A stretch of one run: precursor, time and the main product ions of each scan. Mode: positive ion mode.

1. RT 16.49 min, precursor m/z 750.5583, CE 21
# m/z | Intensität
750.5583 | 52
663.4521 | 1
607.3907 | 1
88.1120 | 100

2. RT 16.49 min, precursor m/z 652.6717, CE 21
# m/z | Intensität
652.6727 | 44
594.4765 | 9
425.4552 | 8
283.1273 | 8
220.0372 | 8
152.9151 | 8
124.0524 | 9
113.9581 | 9
88.1121 | 100

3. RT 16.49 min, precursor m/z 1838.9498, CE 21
# m/z | Intensität
1309.9745 | 100
867.6849 | 79
421.1046 | 75

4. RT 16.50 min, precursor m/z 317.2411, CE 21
# m/z | Intensität
137.6933 | 9
102.1277 | 100
62.2704 | 8
51.9292 | 8

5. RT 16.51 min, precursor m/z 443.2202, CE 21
# m/z | Intensität
443.2205 | 100
364.9936 | 33
275.7355 | 29
204.9557 | 28
204.8611 | 26
199.1630 | 24
118.8358 | 28
81.9488 | 27

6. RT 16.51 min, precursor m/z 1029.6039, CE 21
# m/z | Intensität
452.2255 | 91
359.6790 | 87
143.8365 | 89
129.9129 | 100

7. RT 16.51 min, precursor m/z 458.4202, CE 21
# m/z | Intensität
104.0812 | 78
88.1120 | 100
66.0606 | 68
56.0466 | 64
55.0033 | 70

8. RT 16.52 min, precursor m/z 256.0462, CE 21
# m/z | Intensität
256.0461 | 100
194.0092 | 68
125.1075 | 11

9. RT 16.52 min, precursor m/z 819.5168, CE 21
# m/z | Intensität
767.4498 | 78
555.1008 | 75
553.3876 | 73
535.3183 | 77
417.4063 | 83
392.2700 | 81
350.4156 | 80
283.3526 | 79
224.7458 | 76
156.1747 | 100

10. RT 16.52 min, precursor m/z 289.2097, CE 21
# m/z | Intensität
278.9778 | 11
216.9521 | 11
108.0371 | 11
88.1121 | 100

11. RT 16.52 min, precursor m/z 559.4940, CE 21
# m/z | Intensität
517.4458 | 100
475.4010 | 72
457.3899 | 63
253.1757 | 45
203.7933 | 43
173.0761 | 48
157.8913 | 44
64.9496 | 44

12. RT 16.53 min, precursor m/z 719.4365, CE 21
# m/z | Intensität
455.0362 | 84
445.3815 | 87
344.7151 | 84
251.9062 | 87
151.0602 | 80
114.0790 | 84
102.1274 | 100

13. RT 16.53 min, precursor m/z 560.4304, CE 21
# m/z | Intensität
476.4023 | 39
235.7510 | 33
233.2190 | 30
170.1539 | 100
158.9639 | 42
144.8178 | 31
104.0500 | 40
68.0986 | 31

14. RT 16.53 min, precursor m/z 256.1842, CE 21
# m/z | Intensität
256.1841 | 100
194.0093 | 4
157.0794 | 1
125.1075 | 1
88.0756 | 1

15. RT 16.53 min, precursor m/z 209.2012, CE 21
# m/z | Intensität
209.2010 | 100
167.0342 | 1
149.0233 | 4

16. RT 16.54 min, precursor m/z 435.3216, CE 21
# m/z | Intensität
435.3254 | 100
68.0852 | 37
66.8886 | 38
64.0519 | 35

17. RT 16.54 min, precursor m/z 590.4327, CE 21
# m/z | Intensität
568.0433 | 19
362.8256 | 17
234.1476 | 16
164.9708 | 16
134.1366 | 20
102.1277 | 100

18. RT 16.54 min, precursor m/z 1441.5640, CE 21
# m/z | Intensität
620.6913 | 100
389.7623 | 100
317.2018 | 94
179.6766 | 88

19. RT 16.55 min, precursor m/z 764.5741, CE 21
# m/z | Intensität
764.5740 | 39
663.4537 | 1
607.3900 | 1
102.1277 | 100

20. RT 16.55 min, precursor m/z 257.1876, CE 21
# m/z | Intensität
257.1875 | 100
196.0045 | 1
195.0130 | 3
194.0091 | 2
110.0782 | 1
65.0718 | 1
56.9079 | 1

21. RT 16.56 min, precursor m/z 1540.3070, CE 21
# m/z | Intensität
1458.8978 | 100
690.1157 | 73
673.5302 | 80
623.4829 | 68
584.3097 | 65
577.6480 | 74
520.9808 | 65
395.2181 | 87
280.5146 | 64
219.4909 | 74

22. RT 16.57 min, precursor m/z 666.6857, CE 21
# m/z | Intensität
666.6916 | 28
565.5677 | 10
533.6728 | 5
342.2886 | 6
310.3106 | 7
300.9795 | 7
241.2322 | 5
225.2074 | 5
188.0160 | 5
177.0370 | 5
155.0780 | 6
133.0586 | 6
102.1277 | 100
89.0314 | 5

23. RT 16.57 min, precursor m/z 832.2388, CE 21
# m/z | Intensität
832.2393 | 100
555.3307 | 6
429.0879 | 9
415.0377 | 13
410.7830 | 6
389.7593 | 6
359.0283 | 7
355.0702 | 57
302.9381 | 6
299.0620 | 18
294.3269 | 6
281.0505 | 11
254.9987 | 6
239.0950 | 6
172.8176 | 6
170.1903 | 7
95.8643 | 5
89.9273 | 5

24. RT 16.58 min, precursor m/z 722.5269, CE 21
# m/z | Intensität
722.5272 | 100
663.4532 | 38
607.3898 | 26
574.3817 | 3
551.3283 | 22
495.9763 | 2
495.2659 | 10
379.3339 | 2
358.9305 | 2
211.2675 | 3
210.9151 | 2
184.9390 | 2
108.8564 | 3
84.0450 | 2
78.0120 | 2

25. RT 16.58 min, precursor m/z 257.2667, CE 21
# m/z | Intensität
257.2669 | 100
196.0054 | 2
195.0132 | 2

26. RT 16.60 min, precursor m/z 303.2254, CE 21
# m/z | Intensität
102.1277 | 100
88.1122 | 15

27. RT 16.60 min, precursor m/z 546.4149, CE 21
# m/z | Intensität
419.3570 | 32
156.1386 | 100
156.1301 | 23
94.0293 | 24

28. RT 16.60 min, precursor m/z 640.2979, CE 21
# m/z | Intensität
615.7169 | 13
462.0363 | 14
248.0246 | 15
103.1311 | 22
102.1277 | 100

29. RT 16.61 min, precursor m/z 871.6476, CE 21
# m/z | Intensität
475.4739 | 12
441.9285 | 11
213.7844 | 13
209.2011 | 100
182.0275 | 11
94.9812 | 10
94.0989 | 11

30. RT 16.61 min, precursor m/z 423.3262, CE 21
# m/z | Intensität
423.3253 | 100
323.7141 | 6
182.1440 | 6
166.9864 | 6
164.9647 | 6
147.1144 | 7
143.1101 | 6

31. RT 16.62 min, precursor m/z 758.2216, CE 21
# m/z | Intensität
758.2216 | 100
503.1046 | 12
429.0879 | 18
420.9271 | 3
415.0346 | 13
359.0284 | 18
355.0691 | 13
341.0179 | 6
316.8974 | 3
299.0616 | 31
295.2891 | 3
281.0511 | 13
240.8779 | 2
239.0948 | 5
225.0436 | 5
221.0843 | 7
184.0733 | 3
149.0449 | 10
121.1573 | 2
115.0701 | 3
101.9694 | 3
94.9595 | 3

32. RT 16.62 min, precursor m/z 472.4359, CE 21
# m/z | Intensität
453.9794 | 51
376.3026 | 54
345.0742 | 49
329.6563 | 49
319.6665 | 55
244.7776 | 46
238.8500 | 55
181.8056 | 49
102.1277 | 100
78.0761 | 53

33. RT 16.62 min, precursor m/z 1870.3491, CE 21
# m/z | Intensität
1610.4116 | 100
612.9314 | 89
227.8172 | 72
223.6462 | 93
186.4530 | 74

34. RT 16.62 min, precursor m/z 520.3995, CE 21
# m/z | Intensität
464.5468 | 88
427.6707 | 94
311.8610 | 77
230.9923 | 79
183.0806 | 89
128.1265 | 73
114.0232 | 100
102.1276 | 95
79.9669 | 82
68.8905 | 69

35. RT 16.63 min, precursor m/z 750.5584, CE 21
# m/z | Intensität
750.5584 | 57
663.4533 | 1
607.3924 | 1
88.1121 | 100

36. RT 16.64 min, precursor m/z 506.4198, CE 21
# m/z | Intensität
432.0751 | 62
394.1928 | 64
382.2062 | 62
369.1474 | 60
131.0163 | 53
116.1069 | 76
102.1278 | 100
73.9713 | 58

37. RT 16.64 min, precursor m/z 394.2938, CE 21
# m/z | Intensität
341.1178 | 35
339.9774 | 36
273.0568 | 35
251.9618 | 42
211.9627 | 37
209.1175 | 100
150.0271 | 69
149.0234 | 64
109.1206 | 35
82.8809 | 42

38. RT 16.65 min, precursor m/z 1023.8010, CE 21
# m/z | Intensität
709.0195 | 22
509.5620 | 23
508.8124 | 24
504.5994 | 21
297.0983 | 22
276.3366 | 22
203.0854 | 100
156.0059 | 19
110.0702 | 21

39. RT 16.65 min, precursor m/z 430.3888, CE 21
# m/z | Intensität
430.3902 | 9
208.9534 | 6
175.9153 | 4
158.9640 | 100
156.8006 | 5
145.9570 | 4
140.1166 | 4
116.0945 | 4
98.9842 | 5
64.9774 | 9
60.0808 | 7

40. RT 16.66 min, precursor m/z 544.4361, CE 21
# m/z | Intensität
331.1335 | 45
227.0830 | 100
224.0194 | 65
213.9004 | 43
212.7970 | 46
150.1680 | 38
66.9003 | 43
64.9774 | 53

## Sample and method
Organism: Homo sapiens; human cytomegalovirus
Mass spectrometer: Thermo Orbitrap Exploris 240
Preparation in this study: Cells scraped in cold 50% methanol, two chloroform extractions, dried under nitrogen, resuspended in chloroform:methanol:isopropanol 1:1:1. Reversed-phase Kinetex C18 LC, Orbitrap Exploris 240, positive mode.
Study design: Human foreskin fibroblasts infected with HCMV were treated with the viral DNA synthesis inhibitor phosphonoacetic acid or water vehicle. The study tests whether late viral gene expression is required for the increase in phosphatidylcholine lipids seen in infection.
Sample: time: 72 hours post infection; treatment: HCMV infection with phosphonoacetic acid; dose: 100 ug/mL; method: positive mode, reversed phase C18; material: cultured primary fibroblast cells; strain: primary human foreskin fibroblasts (HFF)
Study: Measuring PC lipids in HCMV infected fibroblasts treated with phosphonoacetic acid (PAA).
